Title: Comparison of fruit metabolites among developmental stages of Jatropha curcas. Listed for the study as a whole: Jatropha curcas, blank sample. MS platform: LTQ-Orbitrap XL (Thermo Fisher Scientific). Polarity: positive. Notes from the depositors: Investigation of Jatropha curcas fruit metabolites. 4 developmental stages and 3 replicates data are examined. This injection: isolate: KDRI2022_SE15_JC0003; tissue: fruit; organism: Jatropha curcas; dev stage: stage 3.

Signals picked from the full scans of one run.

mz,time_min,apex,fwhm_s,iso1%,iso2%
473.072,6.82,5.5e4,13,-,-
393.061,6.82,4.8e4,17,-,-
573.125,6.82,4.8e4,13,-,-
351.050,6.82,4.5e4,17,-,-
291.119,6.82,4.3e4,13,-,-
199.232,6.82,4.1e4,54,-,-
744.084,6.85,4.6e5,9,26,-
411.072,6.85,3.5e5,17,15,-
373.047,6.85,1.6e5,11,-,-
277.103,6.85,1.4e5,7,-,-
321.003,6.85,1.2e5,15,-,-
437.051,6.85,9.3e4,13,-,-
617.115,6.85,6.9e4,13,-,-
487.546,6.85,6.6e4,7,-,-
337.071,6.85,6.4e4,21,-,-
501.067,6.85,6.0e4,13,-,-
208.053,6.85,6.0e4,21,-,-
474.556,6.85,5.0e4,9,-,-
235.185,6.85,5.0e4,75,-,-
339.014,6.85,4.4e4,19,-,-
143.050,6.85,4.1e4,17,-,-
157.013,6.85,3.9e4,19,-,-
130.086,6.88,2.3e5,11,-,-
175.104,6.88,1.9e5,8,-,-
175.112,6.88,1.7e5,8,-,-
580.155,6.88,6.8e4,8,-,-
712.025,6.88,4.7e4,19,-,-
320.109,6.88,4.5e4,9,-,-
577.967,6.88,4.3e4,13,-,-
349.208,6.92,2.5e5,8,-,-
517.224,6.92,2.3e5,9,-,-
112.076,6.92,2.1e5,8,-,-
129.102,6.92,1.8e5,9,-,-
277.014,6.92,1.5e5,17,-,-
176.105,6.92,1.3e5,8,-,-
441.082,6.92,1.0e5,19,-,-
222.039,6.92,8.1e4,15,-,-
309.118,6.92,7.9e4,11,-,-
213.064,6.92,7.6e4,8,-,-
157.097,6.92,6.2e4,8,-,-
218.061,6.92,5.7e4,17,-,-
341.030,6.92,4.5e4,15,-,-
303.143,6.92,4.5e4,8,-,-
306.130,6.92,3.8e4,13,-,-
147.065,6.95,3.7e5,11,-,-
249.037,6.95,2.9e5,9,-,-
129.055,6.95,2.7e5,9,-,-
228.108,6.95,2.5e5,8,-,-
415.103,6.95,2.5e5,8,-,-
123.055,6.95,2.3e5,22,-,-
131.118,6.95,1.5e5,9,-,-
177.034,6.95,1.4e5,19,-,-
233.063,6.95,1.2e5,9,-,-
344.155,6.95,1.0e5,20,-,-
297.040,6.95,8.5e4,22,-,-
164.055,6.95,8.4e4,8,-,-
158.003,6.98,3.8e5,21,-,-
101.060,6.98,2.6e5,9,-,-
251.034,6.98,2.4e5,19,-,-
295.024,6.98,2.4e5,19,-,-
206.102,6.98,1.4e5,8,-,-
1139.653,6.98,1.1e5,32,55,-
130.526,6.98,9.5e4,19,-,-
341.102,6.98,9.3e4,9,-,-
312.071,6.98,9.0e4,19,-,-
200.044,6.98,8.1e4,19,-,-
130.008,6.98,7.0e4,23,-,-
192.055,6.98,4.7e4,17,-,-
304.082,6.98,4.5e4,15,-,-
233.024,6.98,3.9e4,11,-,-
122.537,6.98,3.8e4,13,-,-
355.082,7.01,2.2e5,7,-,-
222.061,7.01,2.1e5,7,-,-
201.993,7.01,1.9e5,23,-,-
195.088,7.01,1.4e5,74,-,-
221.024,7.01,1.2e5,20,-,-
151.039,7.01,9.3e4,19,-,-
278.087,7.01,9.0e4,7,-,-
444.032,7.01,7.4e4,17,-,-
404.140,7.01,4.9e4,7,-,-
517.134,7.01,4.8e4,7,-,-
365.085,7.01,4.4e4,17,-,-
195.123,7.01,4.2e4,45,-,-
178.977,7.01,4.1e4,19,-,-
405.098,7.01,3.7e4,8,-,-
230.990,7.04,2.6e5,9,-,-
522.203,7.04,2.0e5,9,-,-
351.069,7.04,1.9e5,9,-,-
543.132,7.04,1.5e5,8,-,-
397.056,7.04,1.3e5,9,-,-
188.067,7.04,1.2e5,8,-,-
145.047,7.04,6.7e4,24,-,-
238.639,7.04,6.6e4,9,-,-
124.039,7.04,6.6e4,8,-,-
157.021,7.04,5.2e4,7,-,-
475.166,7.07,4.3e5,9,-,-
205.118,7.07,4.0e5,8,-,-
295.102,7.07,3.9e5,11,-,-
447.171,7.07,3.0e5,6,-,-
492.192,7.07,2.8e5,8,-,-
160.096,7.07,2.6e5,6,-,-
217.118,7.07,2.3e5,8,-,-
285.118,7.07,1.5e5,13,-,-
315.129,7.07,1.5e5,8,-,-
276.119,7.07,1.3e5,8,-,-
425.177,7.07,1.2e5,9,-,-
313.113,7.07,1.2e5,8,-,-
740.245,7.07,9.8e4,7,-,-
513.122,7.07,8.9e4,6,-,-
348.140,7.07,8.5e4,8,-,-
158.081,7.07,8.3e4,8,-,-
130.602,7.07,6.2e4,17,-,-
319.102,7.07,5.4e4,9,-,-
173.044,7.07,4.2e4,22,-,-
444.171,7.11,4.6e5,5,11,-
173.056,7.11,4.4e5,5,-,-
192.050,7.11,4.3e5,5,-,-
177.039,7.11,4.2e5,5,-,-
232.118,7.11,4.0e5,7,-,-
161.100,7.11,3.5e5,7,-,-
354.139,7.11,3.4e5,7,-,-
300.129,7.11,3.1e5,5,-,-
607.208,7.11,2.9e5,5,-,-
305.087,7.11,2.7e5,7,-,-
178.107,7.11,2.7e5,7,-,-
742.261,7.11,2.4e5,7,-,-
323.097,7.11,2.4e5,7,-,-
204.123,7.11,2.3e5,5,-,-
356.119,7.11,2.3e5,7,-,-
287.076,7.11,2.2e5,5,-,-
339.092,7.11,2.2e5,5,-,-
170.056,7.11,1.8e5,5,-,-
203.103,7.11,1.7e5,7,-,-
189.076,7.11,1.7e5,5,-,-
205.071,7.11,1.6e5,11,-,-
219.098,7.11,1.5e5,7,-,-
189.051,7.11,1.5e5,5,-,-
364.065,7.11,1.5e5,5,-,-
247.081,7.11,1.4e5,5,-,-
175.060,7.11,1.4e5,9,-,-
219.086,7.11,1.4e5,5,-,-
465.100,7.11,1.4e5,7,-,-
368.155,7.11,1.3e5,7,-,-
246.145,7.11,1.3e5,5,-,-
337.113,7.11,1.2e5,7,-,-
291.130,7.11,1.1e5,5,-,-
310.150,7.11,1.0e5,5,-,-
627.177,7.11,9.9e4,7,-,-
157.050,7.11,9.6e4,7,-,-
145.061,7.11,9.4e4,11,-,-
212.113,7.11,9.2e4,7,-,-
353.066,7.11,9.1e4,11,-,-
171.065,7.11,8.1e4,5,-,-
164.092,7.11,7.9e4,11,-,-
177.076,7.11,7.8e4,13,-,-
187.108,7.11,7.8e4,7,-,-
275.070,7.11,7.5e4,11,-,-
319.161,7.11,7.4e4,13,-,-
172.097,7.11,7.1e4,7,-,-
128.071,7.11,7.0e4,18,-,-
191.055,7.11,6.4e4,156,-,-
232.129,7.11,6.2e4,15,-,-
200.139,7.11,6.2e4,7,-,-
290.135,7.11,5.7e4,9,-,-
299.134,7.11,5.5e4,16,-,-
292.150,7.11,5.1e4,9,-,-
193.034,7.11,4.8e4,13,-,-
334.125,7.11,4.8e4,7,-,-
187.060,7.11,4.5e4,20,-,-
208.082,7.11,4.4e4,7,-,-
113.060,7.11,4.3e4,51,-,-
308.081,7.14,4.5e5,9,21,-
613.159,7.14,3.4e5,9,19,-
219.134,7.14,3.4e5,7,-,-
146.092,7.14,2.3e5,5,-,-
220.118,7.14,1.7e5,5,-,-
174.112,7.14,1.6e5,9,-,-
361.053,7.14,1.6e5,7,-,-
192.123,7.14,1.2e5,7,-,-
346.124,7.14,1.2e5,5,-,-
467.061,7.14,1.2e5,7,-,-
351.014,7.14,1.1e5,11,-,-
162.076,7.14,1.1e5,13,-,-
135.029,7.14,1.1e5,10,-,-
463.167,7.14,9.9e4,5,-,-
321.058,7.14,8.4e4,7,-,-
239.112,7.14,7.5e4,7,-,-
256.139,7.14,7.1e4,7,-,-
175.024,7.14,5.0e4,11,-,-
188.092,7.16,1.0e5,11,-,-
478.141,7.16,7.6e4,10,-,-
321.962,7.16,7.2e4,12,-,-
244.129,7.16,5.3e4,10,-,-
342.139,7.19,1.3e5,9,-,-
298.149,7.19,1.3e5,7,-,-
291.020,7.19,1.1e5,14,-,-
306.997,7.19,8.1e4,18,-,-
168.065,7.19,8.1e4,16,-,-
162.112,7.19,7.7e4,14,-,-
152.055,7.19,7.6e4,10,-,-
